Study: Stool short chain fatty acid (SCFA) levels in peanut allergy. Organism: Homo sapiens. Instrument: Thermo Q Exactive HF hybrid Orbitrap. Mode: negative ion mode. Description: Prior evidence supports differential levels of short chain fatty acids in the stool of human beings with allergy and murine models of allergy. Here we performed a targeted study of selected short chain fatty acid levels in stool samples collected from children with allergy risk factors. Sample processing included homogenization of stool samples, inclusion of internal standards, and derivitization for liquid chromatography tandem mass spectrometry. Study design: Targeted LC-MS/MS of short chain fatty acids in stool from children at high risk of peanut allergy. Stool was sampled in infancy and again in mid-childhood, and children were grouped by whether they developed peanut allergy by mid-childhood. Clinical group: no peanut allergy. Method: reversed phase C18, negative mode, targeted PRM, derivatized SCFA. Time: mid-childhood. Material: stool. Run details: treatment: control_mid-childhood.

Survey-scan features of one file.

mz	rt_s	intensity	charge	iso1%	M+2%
184.8886	264	8.0e3	-	-	-
163.8456	264	8.5e3	-	-	-
215.0664	264	6.9e3	-	-	-
384.8929	265	1.1e4	-	-	-
191.9305	265	1.1e4	-	-	-
218.9694	265	9.8e3	-	-	-
161.8927	265	9.9e3	-	-	-
288.9140	265	9.1e3	-	-	-
365.8482	265	7.9e3	-	-	-
198.9216	265	7.3e3	-	-	-
238.8891	265	1.6e4	-	-	-
360.8570	265	1.1e4	-	-	-
207.8764	265	9.6e3	-	-	-
266.9939	265	8.0e3	-	-	-
214.8829	265	7.9e3	-	-	-
187.9333	266	2.2e4	-	-	-
161.8486	266	1.0e4	-	-	-
172.8290	266	8.9e3	-	-	-
214.0323	266	7.9e3	-	-	-
393.8487	266	7.7e3	-	-	-
183.0263	266	1.8e4	-	-	-
168.8350	266	1.1e4	-	-	-
259.9088	266	1.0e4	-	-	-
258.8913	266	9.6e3	-	-	-
226.8969	266	9.4e3	-	-	-
193.9256	266	8.6e3	-	-	-
376.9030	266	8.3e3	-	-	-
355.8927	266	7.9e3	-	-	-
255.8604	266	7.5e3	-	-	-
388.8732	267	1.0e4	-	-	-
184.8886	267	9.0e3	-	-	-
165.9294	267	8.1e3	-	-	-
223.9172	267	8.0e3	-	-	-
164.0341	267	1.1e4	-	-	-
276.9216	267	8.4e3	-	-	-
269.0484	267	8.0e3	-	-	-
242.8991	267	6.7e3	-	-	-
464.8681	267	9.5e3	-	-	-
246.9227	267	7.2e3	-	-	-
286.9114	267	6.5e3	-	-	-
268.9201	267	1.2e4	-	-	-
267.0457	267	9.7e3	-	-	-
222.9186	267	9.7e3	-	-	-
168.9459	267	7.5e3	-	-	-
187.0132	268	1.5e4	-	-	-
226.8997	268	1.1e4	-	-	-
384.8741	268	8.1e3	-	-	-
359.8518	268	1.0e4	-	-	-
242.8738	268	6.8e3	-	-	-
269.9055	268	9.7e3	-	-	-
198.9849	268	5.9e3	-	-	-
249.9340	269	1.8e4	-	-	-
174.9151	269	6.4e3	-	-	-
174.0008	269	1.3e4	-	-	-
189.0290	269	9.8e3	-	-	-
178.8775	269	9.8e3	-	-	-
216.8705	269	8.1e3	-	-	-
237.9236	269	7.9e3	-	-	-
174.9958	269	1.8e4	-	-	-
171.0188	269	1.1e4	-	-	-
247.8841	269	8.2e3	-	-	-
192.8893	269	7.8e3	-	-	-
235.8631	269	5.9e3	-	-	-
180.9301	269	9.3e3	-	-	-
164.8943	269	8.2e3	-	-	-
255.9502	269	7.9e3	-	-	-
214.8915	270	8.1e3	-	-	-
202.9599	270	7.7e3	-	-	-
155.8728	270	1.1e4	-	-	-
191.9304	270	1.2e4	-	-	-
210.9490	270	1.2e4	-	-	-
226.0688	270	1.0e4	-	-	-
208.9822	270	8.0e3	-	-	-
214.8830	270	7.6e3	-	-	-
426.8061	270	6.8e3	-	-	-
171.0263	271	1.6e4	-	-	-
193.9312	271	9.7e3	-	-	-
464.8682	271	8.0e3	-	-	-
216.8690	271	7.3e3	-	-	-
289.0232	271	9.3e3	-	-	-
226.8988	271	9.1e3	-	-	-
269.0484	271	7.3e3	-	-	-
264.9279	271	1.6e4	-	-	-
187.0601	271	9.1e3	-	-	-
387.8751	271	8.5e3	-	-	-
284.9154	271	8.1e3	-	-	-
266.8722	271	6.4e3	-	-	-
268.9202	271	1.1e4	-	-	-
168.9190	271	8.3e3	-	-	-
152.8824	271	8.0e3	-	-	-
218.9814	272	2.5e4	-	-	-
250.9149	272	7.8e3	-	-	-
456.8782	272	7.3e3	-	-	-
237.9553	272	7.0e3	-	-	-
211.9135	272	6.6e3	-	-	-
326.0987	272	2.4e4	-	-	-
210.9827	272	1.1e4	-	-	-
226.8988	272	1.2e4	-	-	-
240.9239	272	1.1e4	-	-	-
463.8951	272	9.0e3	-	-	-
460.8564	272	8.5e3	-	-	-
384.8616	272	8.2e3	-	-	-
158.8917	272	8.2e3	-	-	-
183.9134	272	7.3e3	-	-	-
306.8768	272	7.2e3	-	-	-
327.0005	272	6.3e3	-	-	-
249.9181	273	1.3e4	-	-	-
177.9044	273	1.0e4	-	-	-
433.8358	273	8.6e3	-	-	-
187.9103	273	8.4e3	-	-	-
199.0014	273	7.8e3	-	-	-
244.9847	273	6.5e3	-	-	-
185.0420	273	1.9e4	-	-	-
174.9136	273	1.7e4	-	-	-
235.8609	273	1.5e4	-	-	-
281.8542	273	8.0e3	-	-	-
242.8991	273	7.5e3	-	-	-
206.8392	274	1.0e4	-	-	-
312.8842	274	8.2e3	-	-	-
161.8928	274	7.9e3	-	-	-
172.8290	274	7.7e3	-	-	-
203.0915	274	6.3e3	-	-	-
458.8610	274	8.9e3	-	-	-
365.8482	274	8.3e3	-	-	-
355.8927	274	7.1e3	-	-	-
174.9328	274	6.9e3	-	-	-
293.0604	274	1.5e4	-	-	-
259.0131	274	1.4e4	-	-	-
204.9657	274	1.1e4	-	-	-
405.8757	274	1.0e4	-	-	-
246.9228	274	8.9e3	-	-	-
239.9343	274	8.8e3	-	-	-
319.9829	274	8.6e3	-	-	-
239.1280	274	8.4e3	-	-	-
286.9114	274	7.2e3	-	-	-
310.8868	274	7.0e3	-	-	-
161.0443	274	6.5e3	-	-	-
266.9940	275	8.0e3	-	-	-
332.9154	275	7.9e3	-	-	-
236.9115	275	7.8e3	-	-	-
207.8768	275	7.2e3	-	-	-
373.9044	275	9.5e3	-	-	-
354.9567	275	7.0e3	-	-	-
258.8914	275	9.2e3	-	-	-
168.9467	275	9.2e3	-	-	-
386.8615	275	7.1e3	-	-	-
216.8698	275	6.8e3	-	-	-
384.8616	275	7.7e3	-	-	-
308.9113	276	8.0e3	-	-	-
183.9134	276	7.8e3	-	-	-
214.8914	276	6.8e3	-	-	-
247.8895	276	6.7e3	-	-	-
217.1073	276	6.5e3	-	-	-
286.9692	276	1.6e4	-	-	-
191.9303	276	1.0e4	-	-	-
333.9145	276	8.7e3	-	-	-
340.8764	276	8.2e3	-	-	-
387.8753	276	7.8e3	-	-	-
402.8979	276	2.4e4	-	-	-
267.0457	276	8.5e3	-	-	-
151.0387	276	8.0e3	-	-	-
164.0453	276	7.9e3	-	-	-
470.8853	277	8.4e3	-	-	-
278.9369	277	6.5e3	-	-	-
366.8870	277	6.2e3	-	-	-
333.8768	277	8.5e3	-	-	-
193.9311	277	8.2e3	-	-	-
178.8776	277	8.0e3	-	-	-
393.8488	277	7.0e3	-	-	-
269.0484	277	6.7e3	-	-	-
213.0371	277	5.8e3	-	-	-
180.9290	278	1.2e4	-	-	-
243.9169	278	7.3e3	-	-	-
460.8560	278	7.3e3	-	-	-
214.9695	278	6.9e3	-	-	-
333.0174	278	6.8e3	-	-	-
202.9599	278	8.4e3	-	-	-
208.9823	278	8.3e3	-	-	-
284.9059	278	8.0e3	-	-	-
273.0975	278	7.4e3	-	-	-
164.8349	279	1.1e4	-	-	-
246.9228	279	1.0e4	-	-	-
191.9302	279	9.4e3	-	-	-
165.9294	279	9.0e3	-	-	-
221.8416	279	8.6e3	-	-	-
314.9233	279	6.9e3	-	-	-
235.9900	279	1.5e4	-	-	-
239.8958	279	1.0e4	-	-	-
281.8542	279	8.3e3	-	-	-
163.0388	279	6.1e3	-	-	-
199.0015	279	7.7e3	-	-	-
176.8161	279	1.2e4	-	-	-
237.8967	279	1.1e4	-	-	-
259.9088	279	8.1e3	-	-	-
173.0444	279	7.5e3	-	-	-
224.9023	279	7.5e3	-	-	-
159.9806	279	7.3e3	-	-	-
249.9244	279	6.8e3	-	-	-
417.9244	280	1.0e4	-	-	-
258.8914	280	8.0e3	-	-	-
175.0600	280	1.2e4	-	-	-
201.9051	280	8.9e3	-	-	-
226.8994	280	1.1e4	-	-	-
168.9469	280	8.9e3	-	-	-
214.0324	280	6.7e3	-	-	-
400.9085	280	6.6e3	-	-	-
384.8616	280	6.5e3	-	-	-
187.0601	280	1.0e4	-	-	-
174.9961	281	1.8e4	-	-	-
284.9058	281	7.6e3	-	-	-
207.9838	281	7.2e3	-	-	-
198.9855	281	5.9e3	-	-	-
242.8991	281	5.9e3	-	-	-
319.8884	281	7.5e3	-	-	-
236.9114	281	6.7e3	-	-	-
273.9228	281	9.9e3	-	-	-
398.8858	281	8.5e3	-	-	-
151.0387	281	7.5e3	-	-	-
340.8763	281	7.0e3	-	-	-
244.8968	281	1.3e4	-	-	-
231.8530	281	9.6e3	-	-	-
237.9553	281	8.1e3	-	-	-
189.0757	281	7.5e3	-	-	-
333.0174	281	7.3e3	-	-	-
191.9302	282	7.9e3	-	-	-
317.9213	282	6.8e3	-	-	-
200.9970	282	6.7e3	-	-	-
456.8779	282	6.4e3	-	-	-
420.8591	282	8.3e3	-	-	-
245.8923	282	7.5e3	-	-	-
458.8611	282	7.1e3	-	-	-
288.9141	282	1.1e4	-	-	-
164.8943	283	6.9e3	-	-	-
177.9045	283	1.1e4	-	-	-
191.9301	283	7.6e3	-	-	-
243.9169	283	6.3e3	-	-	-
237.8968	283	1.1e4	-	-	-
333.8769	283	9.2e3	-	-	-
189.0289	283	7.5e3	-	-	-
350.9231	283	7.1e3	-	-	-
384.8617	283	6.8e3	-	-	-
250.9150	284	8.7e3	-	-	-
198.8841	284	8.1e3	-	-	-
174.9146	284	1.5e4	-	-	-
391.8961	284	8.4e3	-	-	-
164.0453	285	9.7e3	-	-	-
321.9418	285	9.3e3	-	-	-
239.1281	285	7.7e3	-	-	-
271.9066	285	7.7e3	-	-	-
255.9501	285	7.2e3	-	-	-
283.9463	285	6.8e3	-	-	-
460.8562	285	8.4e3	-	-	-
213.0371	285	6.4e3	-	-	-
452.8709	285	6.0e3	-	-	-
312.8750	285	5.9e3	-	-	-
267.0457	285	6.5e3	-	-	-
405.8756	285	8.3e3	-	-	-
214.0324	285	7.8e3	-	-	-
191.9301	286	8.9e3	-	-	-
387.8752	286	7.4e3	-	-	-
157.0606	286	7.2e3	-	-	-
373.9044	286	8.8e3	-	-	-
189.0758	286	8.4e3	-	-	-
198.9216	286	5.8e3	-	-	-
332.9155	286	8.1e3	-	-	-
243.0868	286	7.2e3	-	-	-
365.8883	287	1.4e4	-	-	-
246.9227	287	8.4e3	-	-	-
168.9474	287	7.3e3	-	-	-
163.0388	287	6.9e3	-	-	-
231.8705	287	6.7e3	-	-	-
273.0975	287	6.6e3	-	-	-
359.8519	287	6.1e3	-	-	-
208.9823	287	5.8e3	-	-	-
224.9023	287	5.8e3	-	-	-
306.8581	287	1.0e4	-	-	-
199.0965	287	6.2e3	-	-	-
162.9070	287	7.1e3	-	-	-
244.9847	287	5.8e3	-	-	-
221.8416	288	7.4e3	-	-	-
386.8614	288	6.1e3	-	-	-
168.9462	288	8.3e3	-	-	-
173.0444	288	7.4e3	-	-	-
245.1023	288	8.5e3	-	-	-
257.0484	288	8.3e3	-	-	-
159.0843	288	7.1e3	-	-	-
257.1025	288	6.2e3	-	-	-
360.8572	289	1.1e4	-	-	-
168.9190	289	8.9e3	-	-	-
207.9751	289	7.2e3	-	-	-
245.8924	289	6.2e3	-	-	-
198.9216	289	6.0e3	-	-	-
398.8858	289	7.9e3	-	-	-
464.8683	290	1.0e4	-	-	-
384.8743	290	8.5e3	-	-	-
222.9186	290	8.5e3	-	-	-
340.8765	290	7.8e3	-	-	-
213.0371	290	7.5e3	-	-	-
452.8711	290	7.1e3	-	-	-
320.8705	290	6.8e3	-	-	-
255.9502	290	6.0e3	-	-	-
456.8781	290	7.2e3	-	-	-
324.9419	290	6.2e3	-	-	-
224.0669	290	1.6e4	-	-	-
405.8757	290	9.2e3	-	-	-
187.9407	290	8.8e3	-	-	-
191.9300	290	8.5e3	-	-	-
317.9214	290	6.7e3	-	-	-
277.9058	290	6.2e3	-	-	-
231.8706	291	8.4e3	-	-	-
269.9056	291	8.3e3	-	-	-
226.0689	291	7.4e3	-	-	-
284.9058	291	7.1e3	-	-	-
256.9201	291	7.1e3	-	-	-
201.9051	291	9.4e3	-	-	-
368.9186	291	7.1e3	-	-	-
183.9134	291	8.6e3	-	-	-
254.9050	291	7.3e3	-	-	-
258.8914	291	7.1e3	-	-	-
214.8830	291	6.8e3	-	-	-
165.8932	291	6.1e3	-	-	-
195.9061	291	6.0e3	-	-	-
166.9600	291	7.8e3	-	-	-
164.0341	291	6.3e3	-	-	-
168.9476	292	7.8e3	-	-	-
252.8828	292	6.8e3	-	-	-
308.1246	292	1.1e4	-	-	-
247.8895	292	8.2e3	-	-	-
159.0843	292	6.7e3	-	-	-
226.8991	292	8.5e3	-	-	-
159.9806	292	7.7e3	-	-	-
390.8913	292	6.9e3	-	-	-
189.0870	292	6.8e3	-	-	-
333.8379	292	6.4e3	-	-	-
174.9138	293	1.9e4	-	-	-
420.8593	293	8.2e3	-	-	-
174.9328	293	8.1e3	-	-	-
312.9347	293	7.5e3	-	-	-
207.8770	293	6.5e3	-	-	-
172.8291	293	8.0e3	-	-	-
359.8519	293	6.6e3	-	-	-
161.8928	293	6.4e3	-	-	-
213.0218	293	2.2e4	-	-	-
332.9156	293	7.5e3	-	-	-
333.9146	293	7.3e3	-	-	-
282.9529	293	7.3e3	-	-	-
204.9657	293	7.2e3	-	-	-
355.8929	293	6.1e3	-	-	-
317.8915	293	1.6e4	-	-	-
163.9401	293	8.0e3	-	-	-
187.9103	293	5.9e3	-	-	-
246.9228	294	8.1e3	-	-	-
208.9823	294	6.7e3	-	-	-
165.9592	294	6.1e3	-	-	-
433.8359	294	8.4e3	-	-	-
221.8416	294	7.6e3	-	-	-
249.9244	294	7.1e3	-	-	-
392.8457	294	6.3e3	-	-	-
213.0760	294	6.2e3	-	-	-
277.9058	294	6.1e3	-	-	-
203.0915	295	7.0e3	-	-	-
166.9600	295	6.3e3	-	-	-
207.9835	295	5.9e3	-	-	-
177.8436	295	8.7e3	-	-	-
256.9200	295	6.7e3	-	-	-
266.9940	296	8.0e3	-	-	-
151.0387	296	6.5e3	-	-	-
333.9146	296	9.1e3	-	-	-
231.8705	296	7.9e3	-	-	-
191.9293	296	7.5e3	-	-	-
198.9217	296	6.8e3	-	-	-
352.9115	296	6.4e3	-	-	-
284.9154	296	8.4e3	-	-	-
333.8769	296	7.8e3	-	-	-
373.9044	296	7.0e3	-	-	-
340.8764	296	6.9e3	-	-	-
243.0867	296	6.6e3	-	-	-
173.0444	296	6.0e3	-	-	-
198.8844	296	7.3e3	-	-	-
214.9696	296	6.7e3	-	-	-
201.9051	297	8.3e3	-	-	-
242.8741	297	6.8e3	-	-	-
258.8914	297	6.8e3	-	-	-
152.8824	297	8.5e3	-	-	-
227.0917	297	6.4e3	-	-	-
244.9595	297	1.3e4	-	-	-
235.9903	297	1.1e4	-	-	-
282.9529	297	8.2e3	-	-	-
164.0453	297	8.0e3	-	-	-
354.9567	297	6.6e3	-	-	-
199.0014	297	5.7e3	-	-	-
405.8757	297	7.5e3	-	-	-
163.9401	298	8.5e3	-	-	-
288.9141	298	9.8e3	-	-	-
175.0600	298	7.8e3	-	-	-
365.8484	298	7.0e3	-	-	-
306.8768	298	9.7e3	-	-	-
433.8360	298	6.8e3	-	-	-
464.8683	299	9.0e3	-	-	-
259.9088	299	7.9e3	-	-	-
